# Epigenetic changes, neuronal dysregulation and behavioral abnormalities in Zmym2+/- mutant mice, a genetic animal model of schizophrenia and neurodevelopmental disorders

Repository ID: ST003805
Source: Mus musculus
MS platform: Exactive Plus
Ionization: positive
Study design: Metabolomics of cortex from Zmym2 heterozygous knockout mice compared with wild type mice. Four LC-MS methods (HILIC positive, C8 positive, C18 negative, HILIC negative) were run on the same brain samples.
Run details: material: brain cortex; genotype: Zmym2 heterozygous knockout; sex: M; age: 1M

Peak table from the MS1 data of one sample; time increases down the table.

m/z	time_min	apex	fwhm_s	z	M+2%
395.256	5.57	2.2e5	4	1	-
323.256	5.58	1.6e5	3	-	-
709.560	5.58	7.7e4	5	-	-
518.370	5.59	7.5e4	3	-	-
361.332	5.60	1.8e5	4	-	-
417.369	5.61	2.0e5	3	-	-
242.212	5.61	1.0e5	4	-	-
378.358	5.61	9.4e4	5	-	-
395.277	5.61	9.1e4	5	-	-
302.938	5.61	9.0e4	14	-	-
444.382	5.61	7.8e4	3	-	-
228.196	5.61	3.6e5	3	1	-
425.215	5.61	2.3e5	30	-	-
355.284	5.61	8.3e4	5	-	-
408.309	5.62	5.6e5	3	1	-
348.290	5.62	3.0e5	3	1	-
377.346	5.63	8.5e4	4	-	-
226.952	5.63	7.3e4	27	-	-
249.185	5.63	2.1e5	7	1	-
356.280	5.63	2.0e5	3	1	-
697.560	5.64	2.7e5	4	1	17
711.576	5.64	2.4e5	2	1	17
253.252	5.64	9.3e4	3	-	-
580.365	5.64	7.8e5	4	1	6
383.256	5.64	5.5e5	4	1	7
376.342	5.64	3.5e5	4	-	-
284.295	5.64	2.9e5	4	1	-
384.347	5.64	9.7e4	4	-	-
343.284	5.65	2.3e5	5	1	-
423.346	5.65	8.3e4	16	-	-
325.274	5.65	7.3e4	6	-	-
243.942	5.65	7.2e4	32	-	-
491.294	5.65	1.3e5	4	1	-
496.250	5.65	1.1e5	3	1	-
436.355	5.66	1.2e5	3	-	-
395.353	5.66	9.0e4	6	-	-
449.154	5.68	7.3e5	27	-	-
550.387	5.68	5.9e5	3	1	7
365.267	5.68	1.2e5	5	1	-
504.390	5.68	1.0e5	4	-	-
449.324	5.68	9.7e4	5	-	-
503.372	5.68	8.9e4	14	-	-
458.384	5.68	1.6e5	15	-	-
386.363	5.68	1.3e5	4	-	-
393.299	5.68	9.2e4	4	-	-
461.360	5.68	8.8e4	32	-	-
451.149	5.68	7.3e4	24	-	-
572.369	5.68	7.2e4	3	-	-
377.303	5.69	2.7e5	3	1	-
509.345	5.69	1.2e5	3	1	-
337.310	5.69	9.3e4	4	-	-
573.416	5.69	7.2e4	3	-	-
491.371	5.69	1.3e5	4	1	-
463.340	5.69	1.1e5	6	1	-
513.435	5.69	8.6e4	28	-	-
369.336	5.70	2.8e5	3	-	-
355.321	5.70	2.8e5	4	-	-
301.211	5.70	2.1e5	2	-	-
363.182	5.70	2.0e5	3	1	-
355.216	5.70	1.7e5	3	1	-
470.421	5.70	1.3e5	19	-	-
477.355	5.70	1.3e5	5	1	-
551.435	5.70	9.2e4	3	1	-
561.413	5.70	8.6e4	3	-	-
431.170	5.70	8.3e4	4	-	-
369.199	5.70	7.7e4	3	-	-
448.160	5.70	7.3e4	4	-	-
295.195	5.70	1.7e5	4	-	-
327.221	5.70	1.1e5	3	-	-
377.197	5.70	9.8e4	3	-	-
380.172	5.70	8.7e4	4	-	-
686.542	5.70	8.4e4	3	1	-
496.437	5.70	7.2e4	17	-	-
324.290	5.71	1.5e5	3	-	-
547.398	5.71	9.5e4	4	1	-
642.516	5.71	9.5e4	3	1	-
450.158	5.71	1.6e5	27	-	-
420.318	5.71	8.9e4	3	-	-
329.245	5.71	8.0e4	3	-	-
411.347	5.72	5.9e5	4	1	-
433.329	5.72	3.4e5	4	1	-
442.389	5.72	3.0e5	4	1	-
598.489	5.72	1.2e5	3	-	-
554.463	5.72	1.3e5	4	1	-
328.321	5.72	6.3e5	3	1	-
393.336	5.72	2.3e5	4	-	-
350.303	5.72	2.1e5	3	1	-
401.342	5.73	1.9e5	3	1	-
510.437	5.74	1.6e5	4	1	-
354.337	5.75	1.3e5	4	1	-
408.309	5.75	6.3e5	3	-	-
228.196	5.75	4.0e5	4	1	-
399.251	5.75	3.9e5	7	1	-
422.384	5.75	1.7e5	4	1	-
378.358	5.75	1.7e5	5	1	-
334.332	5.75	1.4e5	4	-	-
444.382	5.75	9.2e4	3	-	-
361.332	5.75	9.1e4	4	-	-
424.282	5.75	7.9e4	3	-	-
417.369	5.76	2.6e5	4	1	-
